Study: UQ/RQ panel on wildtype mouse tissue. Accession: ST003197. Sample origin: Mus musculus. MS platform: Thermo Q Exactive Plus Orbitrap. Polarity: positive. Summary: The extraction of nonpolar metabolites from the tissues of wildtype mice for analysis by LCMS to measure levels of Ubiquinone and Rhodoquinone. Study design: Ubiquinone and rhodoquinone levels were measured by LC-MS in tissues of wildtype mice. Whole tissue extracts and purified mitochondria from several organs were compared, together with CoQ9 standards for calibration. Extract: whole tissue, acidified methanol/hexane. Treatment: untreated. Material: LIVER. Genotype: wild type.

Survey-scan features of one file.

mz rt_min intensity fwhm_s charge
818.575 0.47 1.0e5 4 1
808.509 0.47 5.0e4 7 -
776.558 0.47 9.1e4 4 1
726.541 0.47 9.1e4 4 1
700.529 0.47 8.0e4 4 1
815.541 0.47 6.0e4 5 1
786.619 0.47 5.0e4 5 1
812.502 0.47 4.8e4 2 -
792.554 0.48 3.3e6 4 1
768.553 0.48 9.4e5 5 1
718.536 0.48 1.7e5 5 1
651.534 0.48 1.5e5 4 1
730.540 0.48 1.1e5 4 1
752.553 0.48 8.7e4 4 1
780.558 0.48 6.9e4 4 1
814.535 0.48 1.2e5 6 -
724.528 0.63 8.4e4 26 -
766.538 0.64 4.0e5 30 1
716.523 0.64 2.2e5 29 1
764.524 0.64 2.0e5 45 1
887.565 0.64 1.3e5 62 -
754.540 0.64 8.2e4 29 1
742.538 0.64 4.7e5 28 1
740.523 0.64 1.6e5 58 1
750.543 0.65 1.2e5 30 -
730.540 0.65 5.4e4 42 -
888.570 0.68 6.6e4 61 -
904.591 0.72 2.0e5 29 -
905.595 0.73 1.1e5 29 -
830.508 0.74 4.3e4 5 -
815.541 0.78 4.9e4 55 -
814.534 0.79 1.0e5 58 -
651.534 0.84 7.5e4 57 -
793.557 0.85 8.5e5 57 -
792.554 0.87 1.7e6 60 -
796.568 0.88 1.3e5 2 1
773.493 0.89 4.8e5 1 1
751.513 0.89 4.5e5 2 1
789.466 0.89 9.0e4 1 -
708.493 0.91 4.4e4 2 1
751.546 0.92 5.5e4 18 -
664.461 0.94 6.1e4 3 1
620.438 0.96 6.0e4 3 1
818.573 1.03 9.7e4 63 1
601.521 1.12 1.2e5 1 1
663.455 1.12 1.1e5 3 1
726.543 1.21 4.3e4 64 -
719.542 1.27 2.6e5 75 -
720.546 1.32 7.3e4 73 1
718.539 1.35 5.8e5 76 -
627.535 1.36 4.6e5 115 -
628.539 1.37 2.1e5 115 -
769.557 1.46 2.8e6 88 1
812.511 1.47 5.8e4 95 -
808.509 1.49 6.9e4 160 -
791.540 1.51 1.8e5 92 -
790.536 1.53 3.6e5 94 -
768.555 1.53 6.0e6 89 -
616.176 1.64 6.4e4 9 -
836.529 1.69 1.3e5 8 1
838.529 1.69 5.0e4 8 -
806.498 1.75 5.8e4 60 1
852.505 1.75 5.9e4 23 1
601.521 2.13 1.1e5 1 1
641.365 2.13 7.7e4 1 -
663.454 2.13 1.3e5 2 1
776.559 2.22 1.0e5 98 1
663.455 2.54 2.2e5 2 1
663.454 2.96 2.6e5 1 1
663.455 3.53 1.5e5 3 -
808.502 3.53 5.1e4 9 -
736.491 3.54 1.2e5 18 1
786.488 3.74 4.6e4 12 1
700.574 3.79 5.2e4 7 1
629.547 3.93 7.5e4 185 1
786.619 3.97 5.5e4 13 1
744.554 3.98 1.0e6 18 1
770.566 3.98 8.7e5 15 1
756.554 3.98 5.7e5 15 1
752.560 3.98 3.0e5 17 1
794.569 3.98 2.7e5 16 1
830.570 3.98 1.4e5 16 1
784.493 3.98 1.1e5 7 -
836.523 3.98 8.3e4 6 1
785.482 3.98 5.8e4 7 1
802.537 3.98 5.2e4 14 1
762.507 3.99 2.9e6 7 1
780.554 3.99 8.7e5 16 1
621.493 3.99 1.1e5 7 1
688.498 3.99 8.2e4 12 -
782.568 4.00 6.1e5 14 1
804.554 4.00 1.2e5 17 1
840.536 4.00 4.7e4 11 -
778.571 4.01 1.5e5 14 1
832.586 4.01 7.7e4 13 -
702.540 4.01 5.7e4 19 1
730.545 4.02 8.0e4 19 -
818.582 4.02 4.7e4 15 -
806.570 4.03 1.4e6 12 1
772.577 4.03 9.5e4 15 -
828.551 4.03 8.1e4 12 1
728.563 4.03 5.8e4 12 -
689.498 4.03 5.0e4 11 1
812.511 4.04 4.0e5 7 1
742.539 4.04 7.7e4 17 -
796.579 4.04 6.4e4 15 -
738.507 4.05 1.7e6 7 1
716.530 4.05 8.1e4 14 1
732.553 4.05 6.0e4 28 -
809.592 4.06 4.9e4 10 -
760.485 4.07 4.8e4 8 -
714.509 4.08 1.7e5 7 1
628.196 4.09 8.5e5 2 1
788.515 4.09 4.1e5 6 1
603.534 4.09 1.3e5 20 1
750.510 4.09 7.0e4 9 1
644.503 4.09 5.7e4 23 -
601.528 4.10 1.2e5 9 1
678.480 4.10 7.8e4 18 1
614.487 4.10 5.5e4 8 1
600.471 4.10 4.5e4 12 -
634.451 4.11 7.9e4 15 -
658.511 4.12 5.2e4 27 -
663.453 4.13 2.8e5 27 -
620.437 4.13 1.1e5 32 1
708.494 4.13 9.5e4 23 -
672.524 4.13 8.1e4 16 -
610.622 4.13 5.9e4 14 1
688.515 4.13 5.8e4 5 -
664.457 4.14 2.2e5 28 1
628.500 4.15 9.0e4 11 -
601.515 4.15 5.0e4 21 -
614.480 4.15 4.9e4 4 -
635.469 4.15 4.6e4 7 -
641.363 4.16 8.4e4 27 1
686.548 4.16 5.3e4 18 -
729.420 4.16 5.3e4 24 1
669.413 4.17 4.8e4 24 -
722.506 4.18 7.0e4 14 -
700.555 4.19 5.1e4 14 -
706.520 4.20 7.7e4 12 -
612.504 4.21 4.5e4 15 -
648.481 4.22 7.2e4 14 2
619.449 4.22 5.7e4 12 -
822.608 4.22 4.3e4 10 2
702.215 4.23 8.9e5 2 1
834.572 4.23 2.0e5 2 1
632.394 4.23 9.9e4 2 -
856.518 4.23 8.7e4 9 1
677.501 4.23 7.7e4 13 2
735.547 4.23 6.9e4 10 2
707.024 4.23 4.4e4 13 1
632.486 4.24 1.5e5 12 2
662.008 4.24 1.3e5 10 -
793.576 4.24 6.7e4 10 -
607.389 4.24 4.9e4 3 -
879.285 4.24 4.5e4 10 1
822.603 4.24 4.3e4 4 2
765.065 4.25 4.7e4 12 -
603.458 4.26 9.2e4 12 2
962.630 4.27 9.6e4 4 1
786.580 4.27 7.5e4 4 1
656.507 4.28 5.0e4 10 -
720.551 4.29 8.3e4 10 1
662.514 4.29 6.9e4 12 2
638.456 4.30 5.1e4 5 -
719.549 4.31 1.7e5 10 2
690.527 4.31 1.7e5 11 2
782.665 4.31 7.7e4 4 -
804.642 4.31 5.1e4 5 1
922.760 4.31 4.5e4 12 -
748.567 4.32 1.6e5 9 2
661.510 4.32 1.6e5 11 -
778.092 4.32 1.1e5 8 2
771.591 4.32 4.6e4 6 -
634.444 4.33 4.9e4 8 -
776.234 4.36 5.6e5 2 1
679.451 4.36 1.5e5 2 -
777.590 4.36 1.3e5 8 -
724.505 4.36 6.1e4 4 -
806.602 4.37 1.2e5 6 2
835.630 4.37 7.7e4 7 2
881.656 4.37 6.0e4 19 1
788.606 4.37 5.6e4 7 -
614.624 4.37 5.5e4 27 -
665.459 4.37 5.3e4 9 -
938.735 4.37 5.1e4 17 -
866.692 4.37 4.8e4 15 -
631.482 4.37 4.8e4 25 -
793.542 4.37 4.7e4 3 -
621.433 4.37 4.6e4 27 -
807.607 4.38 6.9e4 8 -
638.494 4.39 1.6e5 3 1
666.521 4.39 5.4e4 4 -
643.444 4.39 5.3e4 4 -
656.228 4.40 8.0e4 2 1
865.681 4.41 6.9e4 17 -
864.647 4.41 6.2e4 7 -
893.715 4.42 1.6e5 17 1
659.529 4.43 4.3e4 19 -
622.468 4.44 1.2e5 3 1
627.422 4.44 5.4e4 4 -
922.746 4.46 5.8e4 15 -
850.253 4.50 4.3e5 3 1
611.430 4.50 1.1e5 2 1
606.469 4.50 6.6e4 2 -
680.613 4.50 5.7e4 12 -
750.656 4.50 4.4e4 8 -
888.631 4.51 1.7e5 2 -
816.628 4.51 7.9e4 6 -
822.606 4.51 6.2e4 5 1
677.490 4.51 5.9e4 6 -
712.469 4.51 5.5e4 2 -
730.557 4.51 4.8e4 11 -
890.641 4.51 4.7e4 6 -
658.542 4.52 1.4e6 2 1
806.663 4.52 5.5e5 4 1
623.504 4.52 5.2e5 2 -
679.467 4.52 3.2e5 2 -
684.556 4.52 3.1e5 3 1
832.666 4.52 2.3e5 6 1
689.509 4.52 1.4e5 2 1
885.695 4.52 1.2e5 63 -
912.718 4.52 1.2e5 73 1
915.702 4.52 1.1e5 16 -
939.739 4.52 7.7e4 14 -
931.684 4.52 7.6e4 18 1
914.736 4.52 6.7e4 22 -
780.540 4.52 6.6e4 5 -
625.512 4.52 6.3e4 3 -
886.715 4.52 6.3e4 12 -
629.460 4.52 6.0e4 7 -
757.620 4.52 6.0e4 5 -
783.585 4.52 5.2e4 4 -
756.568 4.52 5.2e4 8 -
916.686 4.52 5.1e4 9 -
863.637 4.52 5.0e4 7 -
803.599 4.52 4.9e4 6 -
879.741 4.52 4.8e4 5 -
839.667 4.52 4.7e4 21 -
817.611 4.52 4.4e4 5 1
787.597 4.52 4.3e4 9 -
641.515 4.53 1.3e6 2 1
784.671 4.53 7.8e5 3 1
766.658 4.53 3.2e5 3 1
617.515 4.53 3.1e5 2 -
667.530 4.53 2.7e5 2 1
810.691 4.53 2.5e5 3 -
691.513 4.53 2.3e5 4 1
744.563 4.53 2.1e5 4 1
830.636 4.53 2.1e5 4 1
643.531 4.53 2.1e5 3 -
603.534 4.53 1.9e5 10 1
738.508 4.53 1.8e5 4 -
896.739 4.53 1.7e5 21 1
894.723 4.53 1.7e5 22 -
835.585 4.53 1.5e5 3 -
615.584 4.53 1.5e5 6 1
869.720 4.53 1.5e5 24 1
910.701 4.53 1.4e5 107 -
768.549 4.53 1.3e5 6 -
601.525 4.53 1.2e5 3 1
608.531 4.53 1.2e5 2 -
792.682 4.53 1.1e5 7 -
923.750 4.53 9.4e4 19 1
898.773 4.53 9.4e4 6 -
884.685 4.53 9.2e4 80 -
780.559 4.53 8.8e4 5 -
749.519 4.53 8.7e4 4 1
739.502 4.53 8.5e4 5 -
613.484 4.53 8.0e4 2 1
771.585 4.53 7.2e4 2 -
604.606 4.53 7.1e4 3 -
941.710 4.53 7.0e4 5 -
655.481 4.53 6.4e4 4 -
793.698 4.53 6.2e4 4 -
925.717 4.53 6.1e4 3 1
781.545 4.53 6.1e4 5 -
794.699 4.53 5.8e4 8 1
788.528 4.53 5.7e4 2 -
841.697 4.53 5.7e4 15 1
960.795 4.53 5.6e4 2 -
812.519 4.53 5.5e4 5 -
814.656 4.53 5.4e4 9 -
799.649 4.53 5.3e4 4 -
671.465 4.53 5.0e4 50 -
669.547 4.53 5.0e4 4 -
929.684 4.53 5.0e4 12 1
815.657 4.53 5.0e4 15 -
762.518 4.53 4.8e4 6 -
712.577 4.53 4.8e4 6 -
619.526 4.53 4.6e4 3 -
880.759 4.53 4.4e4 2 -
840.682 4.53 4.3e4 17 -
705.524 4.54 1.6e5 5 -
634.548 4.54 1.2e5 3 1
758.581 4.54 1.1e5 6 1
714.604 4.54 1.1e5 4 1
607.391 4.54 1.0e5 3 -
936.727 4.54 1.0e5 7 -
866.703 4.54 7.6e4 14 -
655.493 4.54 6.7e4 15 1
639.502 4.54 6.6e4 6 -
857.663 4.54 6.4e4 18 -
874.806 4.54 6.4e4 3 -
887.700 4.54 5.8e4 13 -
858.666 4.54 5.7e4 14 1
899.749 4.54 5.6e4 7 -
943.724 4.54 5.6e4 15 -
763.516 4.54 5.5e4 5 -
782.577 4.54 5.2e4 5 -
882.683 4.54 5.2e4 9 -
669.429 4.54 4.8e4 13 -
652.449 4.54 4.7e4 3 1
755.581 4.54 4.7e4 5 -
855.648 4.54 4.5e4 9 -
814.647 4.54 4.4e4 10 -
777.554 4.54 4.4e4 8 -
797.622 4.54 4.4e4 8 -
700.576 4.55 2.1e5 4 1
719.538 4.55 9.6e4 4 -
772.598 4.55 9.1e4 6 1
639.496 4.55 7.9e4 6 -
672.546 4.55 6.0e4 8 -
802.607 4.55 4.4e4 9 -
610.634 4.56 1.6e5 6 1
624.607 4.56 8.4e4 5 -
730.249 4.56 5.8e4 2 1
939.844 4.58 1.3e5 3 1
647.464 4.60 1.4e5 7 1
961.810 4.60 1.1e5 5 1
881.651 4.60 6.3e4 6 -
662.602 4.60 4.5e4 5 -
600.578 4.61 4.4e4 4 -
673.479 4.62 5.2e4 11 -
798.696 4.63 4.6e4 11 -
615.496 4.64 1.3e5 3 1
918.716 4.64 1.0e5 15 -
621.975 4.64 6.6e4 3 2
733.556 4.64 5.6e4 4 -
644.592 4.64 4.8e4 7 -
642.510 4.64 4.3e4 4 -
778.694 4.65 4.7e4 11 -
924.272 4.67 1.9e5 3 1
696.474 4.67 1.2e5 3 -
679.452 4.67 6.6e4 5 -
872.734 4.67 6.2e4 2 1
626.468 4.67 5.3e4 4 -
676.614 4.67 4.9e4 6 1
629.572 4.67 4.8e4 6 -
623.386 4.68 5.5e5 3 1
724.507 4.68 1.9e5 3 1
618.569 4.68 5.9e4 4 -
766.534 4.68 5.6e4 10 1
708.511 4.69 5.0e6 4 1
750.522 4.69 7.1e5 5 1
722.514 4.69 1.2e5 5 1
774.571 4.69 6.8e4 6 -
861.623 4.69 5.1e4 6 -
773.587 4.69 4.9e4 9 -
663.454 4.70 1.8e7 4 1
680.480 4.70 6.4e6 4 1
685.435 4.70 2.1e6 4 1
736.542 4.70 1.7e6 4 1
701.410 4.70 1.0e6 4 1
607.392 4.70 5.1e5 3 1
726.461 4.70 3.3e5 4 1
762.559 4.70 3.2e5 4 1
792.599 4.70 2.0e5 4 -
807.405 4.70 1.7e5 3 1
836.570 4.70 1.5e5 4 1
975.770 4.70 1.3e5 4 1
892.699 4.70 1.2e5 10 -
812.705 4.70 1.2e5 5 -
663.220 4.70 1.2e5 4 1
797.376 4.70 1.1e5 4 -
663.688 4.70 1.1e5 4 1
732.940 4.70 1.1e5 2 1
806.405 4.70 1.0e5 4 -
906.702 4.70 9.6e4 4 -
934.711 4.70 8.5e4 7 -
798.369 4.70 8.2e4 4 1
796.379 4.70 6.2e4 3 -
706.498 4.70 6.0e4 5 -
916.709 4.70 6.0e4 4 -
766.380 4.70 5.8e4 3 1
704.402 4.70 4.8e4 6 -
731.488 4.71 1.9e5 5 -
907.679 4.71 1.9e5 62 1
935.714 4.71 1.4e5 25 -
937.727 4.71 1.3e5 57 -
834.699 4.71 8.1e4 6 -
614.628 4.71 6.7e4 15 -
806.572 4.71 6.5e4 7 1
775.563 4.71 5.9e4 8 1
813.696 4.71 5.6e4 8 -
819.593 4.71 4.6e4 7 -
887.694 4.71 4.5e4 12 -
770.559 4.71 4.5e4 10 -
924.763 4.71 4.4e4 17 -
